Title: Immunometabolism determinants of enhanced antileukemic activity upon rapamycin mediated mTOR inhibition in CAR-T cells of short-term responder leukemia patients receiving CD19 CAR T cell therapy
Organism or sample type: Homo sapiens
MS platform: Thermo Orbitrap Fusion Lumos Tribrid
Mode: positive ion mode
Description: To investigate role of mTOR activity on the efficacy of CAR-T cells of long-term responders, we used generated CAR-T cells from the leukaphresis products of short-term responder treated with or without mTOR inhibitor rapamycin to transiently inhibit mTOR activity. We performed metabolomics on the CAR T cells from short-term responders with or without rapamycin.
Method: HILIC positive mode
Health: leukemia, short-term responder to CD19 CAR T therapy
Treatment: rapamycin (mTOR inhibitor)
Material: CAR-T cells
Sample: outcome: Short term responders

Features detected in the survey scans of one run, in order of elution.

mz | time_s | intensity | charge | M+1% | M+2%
170.1288 | 530 | 4.2e5 | 1 | 9 | -
75.0998 | 530 | 2.7e5 | - | - | -
156.1132 | 530 | 2.3e5 | - | - | -
88.0757 | 530 | 2.1e5 | - | - | -
105.0658 | 530 | 1.5e5 | - | - | -
229.0038 | 530 | 1.3e5 | - | - | -
87.0553 | 530 | 1.3e5 | - | - | -
664.4566 | 530 | 1.1e5 | - | - | -
168.1131 | 531 | 9.2e5 | 1 | 9 | -
124.0869 | 531 | 8.2e5 | 1 | 9 | -
129.1022 | 531 | 4.4e5 | - | - | -
89.0345 | 531 | 2.3e5 | - | - | -
120.0808 | 531 | 1.9e5 | - | - | -
261.0779 | 531 | 1.6e5 | - | - | -
101.1073 | 531 | 1.4e5 | - | - | -
130.1590 | 531 | 4.2e5 | - | - | -
81.0447 | 532 | 6.6e5 | - | - | -
92.0369 | 533 | 2.5e5 | - | - | -
95.0604 | 533 | 3.1e5 | - | - | -
153.0902 | 534 | 5.0e5 | - | - | -
216.0278 | 534 | 1.2e5 | - | - | -
117.1135 | 534 | 8.5e5 | - | - | -
155.0872 | 534 | 1.7e5 | - | - | -
81.0447 | 536 | 6.5e5 | - | - | -
118.0863 | 536 | 4.0e5 | - | - | -
122.0964 | 536 | 2.4e5 | - | - | -
129.1022 | 537 | 3.1e5 | - | - | -
102.1277 | 537 | 1.4e6 | - | - | -
235.2381 | 539 | 1.0e6 | 1 | 13 | -
95.0604 | 539 | 2.9e5 | 1 | 7 | -
134.1176 | 539 | 1.5e5 | - | - | -
119.1259 | 539 | 1.3e6 | 1 | 3 | -
100.1121 | 539 | 4.3e5 | - | - | -
89.0346 | 539 | 3.7e5 | - | - | -
130.1590 | 539 | 3.7e5 | - | - | -
92.0369 | 540 | 2.5e5 | - | - | -
103.9554 | 542 | 2.3e5 | - | - | -
125.1073 | 542 | 4.6e5 | - | - | -
92.0369 | 542 | 2.5e5 | - | - | -
121.9661 | 542 | 2.2e5 | - | - | -
112.0506 | 542 | 1.2e5 | - | - | -
118.0863 | 543 | 8.0e5 | - | - | -
104.1070 | 543 | 4.1e5 | - | - | -
129.1022 | 543 | 2.2e5 | - | - | -
246.1700 | 544 | 3.8e5 | 1 | 11 | -
118.0863 | 545 | 8.8e5 | - | - | -
81.0447 | 546 | 6.2e5 | - | - | -
89.0346 | 548 | 4.8e5 | - | - | -
104.1070 | 548 | 3.4e5 | - | - | -
118.0863 | 548 | 9.8e5 | - | - | -
125.1073 | 549 | 4.4e5 | - | - | -
125.0710 | 549 | 2.6e5 | - | - | -
234.1966 | 550 | 2.4e5 | - | - | -
120.1019 | 551 | 1.4e5 | - | - | -
124.0869 | 551 | 5.2e5 | - | - | -
80.9479 | 551 | 1.3e5 | - | - | -
279.0388 | 553 | 1.4e5 | - | - | -
152.0473 | 554 | 1.8e5 | - | - | -
115.0866 | 555 | 2.5e5 | - | - | -
81.0447 | 557 | 6.4e5 | - | - | -
92.0369 | 558 | 2.5e5 | - | - | -
100.1120 | 558 | 2.5e5 | - | - | -
124.0869 | 559 | 3.1e5 | - | - | -
721.5056 | 559 | 2.8e5 | - | - | -
115.0866 | 561 | 6.0e5 | 1 | 7 | -
130.1590 | 561 | 3.4e5 | - | - | -
220.1809 | 561 | 2.9e5 | - | - | -
187.1442 | 561 | 1.3e5 | - | - | -
233.0545 | 562 | 2.7e5 | - | - | -
207.1240 | 562 | 2.5e5 | 1 | 11 | -
100.0869 | 563 | 2.3e5 | - | - | -
235.0499 | 563 | 1.2e5 | - | - | -
206.1400 | 564 | 2.6e5 | - | - | -
162.0087 | 564 | 5.7e5 | - | - | -
276.1013 | 564 | 4.0e5 | 1 | 12 | -
164.0069 | 564 | 2.3e5 | - | - | -
299.0103 | 564 | 2.0e5 | - | - | -
301.0084 | 564 | 1.8e5 | - | - | -
334.1544 | 565 | 2.2e5 | - | - | -
251.0697 | 566 | 4.4e5 | 1 | 10 | -
125.1073 | 566 | 4.1e5 | - | - | -
100.1121 | 566 | 2.8e5 | - | - | -
158.1176 | 569 | 7.1e5 | 1 | 10 | -
124.0869 | 569 | 3.4e5 | - | - | -
267.9680 | 569 | 1.5e5 | - | - | -
269.9662 | 569 | 1.4e5 | - | - | -
119.1260 | 569 | 7.0e5 | - | - | -
216.0278 | 569 | 2.7e5 | - | - | -
200.0046 | 569 | 1.1e5 | - | - | -
218.0233 | 570 | 1.2e5 | - | - | -
97.9913 | 570 | 1.2e5 | - | - | -
200.9966 | 571 | 6.5e5 | 1 | 10 | -
125.1073 | 571 | 4.8e5 | - | - | -
280.9538 | 571 | 1.3e5 | - | - | -
165.0509 | 571 | 4.8e5 | 1 | 12 | 16
158.0125 | 571 | 4.1e5 | - | - | -
157.9746 | 571 | 2.4e5 | - | - | -
175.0013 | 571 | 1.9e5 | - | - | -
124.0869 | 572 | 4.0e5 | - | - | -
102.1277 | 573 | 1.1e6 | - | - | -
154.0050 | 573 | 1.3e5 | - | - | -
125.1073 | 573 | 5.3e5 | - | - | -
297.9913 | 573 | 1.2e5 | - | - | -
118.0650 | 574 | 1.8e5 | - | - | -
258.9860 | 575 | 1.2e5 | - | - | -
121.0775 | 576 | 2.4e5 | - | - | -
722.5089 | 576 | 1.2e5 | - | - | -
471.0438 | 576 | 1.1e5 | - | - | -
106.0863 | 577 | 1.2e6 | - | - | -
265.0577 | 577 | 7.2e5 | 1 | 15 | -
395.1953 | 577 | 3.5e5 | 1 | 25 | -
247.0939 | 577 | 1.9e5 | - | - | -
454.1602 | 577 | 1.3e5 | - | - | -
537.2007 | 577 | 1.3e6 | 1 | 32 | -
150.0631 | 577 | 1.2e6 | - | - | -
120.0809 | 577 | 1.2e6 | - | - | -
108.0525 | 577 | 1.1e6 | - | - | -
168.0864 | 577 | 6.3e5 | - | - | -
389.0914 | 577 | 6.1e5 | 1 | 23 | 37
89.0346 | 577 | 4.4e5 | - | - | -
521.2229 | 577 | 3.4e5 | 1 | 45 | -
372.1220 | 577 | 3.4e5 | - | - | -
191.0896 | 577 | 2.3e5 | - | - | -
288.2535 | 577 | 2.3e5 | - | - | -
197.1284 | 577 | 2.2e5 | - | - | -
249.0802 | 577 | 1.9e5 | - | - | -
91.0542 | 577 | 1.9e5 | - | - | -
152.0706 | 577 | 1.8e5 | - | - | -
122.0681 | 577 | 1.7e5 | - | - | -
285.0259 | 577 | 1.7e5 | - | - | -
270.0379 | 577 | 1.2e5 | - | - | -
358.0308 | 577 | 1.2e5 | - | - | -
647.4584 | 577 | 1.2e5 | - | - | -
132.0525 | 578 | 1.2e6 | - | - | -
102.1277 | 578 | 1.0e6 | - | - | -
333.1718 | 578 | 2.5e5 | - | - | -
310.9788 | 578 | 2.0e5 | - | - | -
120.0764 | 578 | 2.0e5 | - | - | -
211.1441 | 578 | 1.9e5 | - | - | -
555.1734 | 578 | 1.7e5 | 1 | 44 | -
422.1953 | 578 | 1.7e5 | - | - | -
103.0542 | 578 | 1.6e5 | - | - | -
227.0275 | 578 | 1.5e5 | - | - | -
408.1797 | 578 | 1.5e5 | - | - | -
637.1253 | 578 | 1.2e5 | - | - | -
211.0535 | 578 | 1.1e6 | - | - | -
103.0498 | 578 | 3.2e5 | - | - | -
132.0526 | 579 | 1.1e6 | - | - | -
92.0576 | 579 | 7.2e5 | - | - | -
169.0935 | 579 | 5.0e5 | - | - | -
167.1005 | 579 | 3.9e5 | - | - | -
283.0305 | 579 | 3.6e5 | - | - | -
169.0965 | 579 | 3.1e5 | - | - | -
121.0908 | 579 | 2.1e5 | - | - | -
123.0908 | 579 | 1.9e5 | - | - | -
308.1388 | 579 | 1.7e5 | - | - | -
94.0732 | 579 | 1.6e5 | - | - | -
145.0842 | 580 | 5.8e5 | - | - | -
121.0790 | 580 | 5.0e5 | - | - | -
121.0801 | 580 | 4.7e5 | - | - | -
411.0735 | 580 | 4.2e5 | 1 | 16 | 47
393.1008 | 580 | 4.0e5 | 1 | 43 | -
151.0664 | 580 | 1.1e5 | - | - | -
167.0963 | 580 | 6.4e5 | - | - | -
336.0488 | 580 | 4.1e5 | - | - | -
121.0883 | 580 | 3.6e5 | - | - | -
167.1029 | 580 | 2.8e5 | - | - | -
431.1396 | 580 | 2.2e5 | 1 | 27 | -
239.1061 | 580 | 1.4e5 | - | - | -
581.1643 | 580 | 1.3e5 | - | - | -
144.1020 | 580 | 1.2e5 | - | - | -
132.1019 | 581 | 8.1e5 | - | - | -
122.0811 | 581 | 6.7e5 | - | - | -
81.0447 | 581 | 5.9e5 | - | - | -
205.0455 | 581 | 3.1e5 | - | - | -
559.1821 | 581 | 2.6e5 | - | - | -
102.0550 | 581 | 2.3e5 | - | - | -
89.0710 | 581 | 1.7e5 | - | - | -
204.0196 | 581 | 1.4e5 | - | - | -
399.1176 | 581 | 1.4e5 | - | - | -
133.0558 | 581 | 1.2e5 | - | - | -
130.1590 | 581 | 4.3e5 | - | - | -
430.1615 | 582 | 1.7e5 | - | - | -
178.0862 | 582 | 1.2e5 | - | - | -
86.0964 | 583 | 1.2e6 | - | - | -
125.1073 | 583 | 5.8e5 | - | - | -
303.0135 | 583 | 1.4e5 | - | - | -
136.0618 | 583 | 2.3e5 | - | - | -
130.1590 | 584 | 4.2e5 | - | - | -
86.0964 | 584 | 1.3e6 | - | - | -
228.0198 | 584 | 4.1e5 | - | - | -
88.0757 | 584 | 2.8e5 | - | - | -
144.1132 | 584 | 2.1e5 | - | - | -
98.0713 | 584 | 1.6e5 | - | - | -
128.0818 | 584 | 1.2e5 | - | - | -
124.0869 | 585 | 5.2e5 | - | - | -
287.0397 | 585 | 2.7e5 | - | - | -
250.0856 | 585 | 2.4e5 | - | - | -
140.0682 | 585 | 1.5e5 | - | - | -
359.1244 | 586 | 2.9e5 | - | - | -
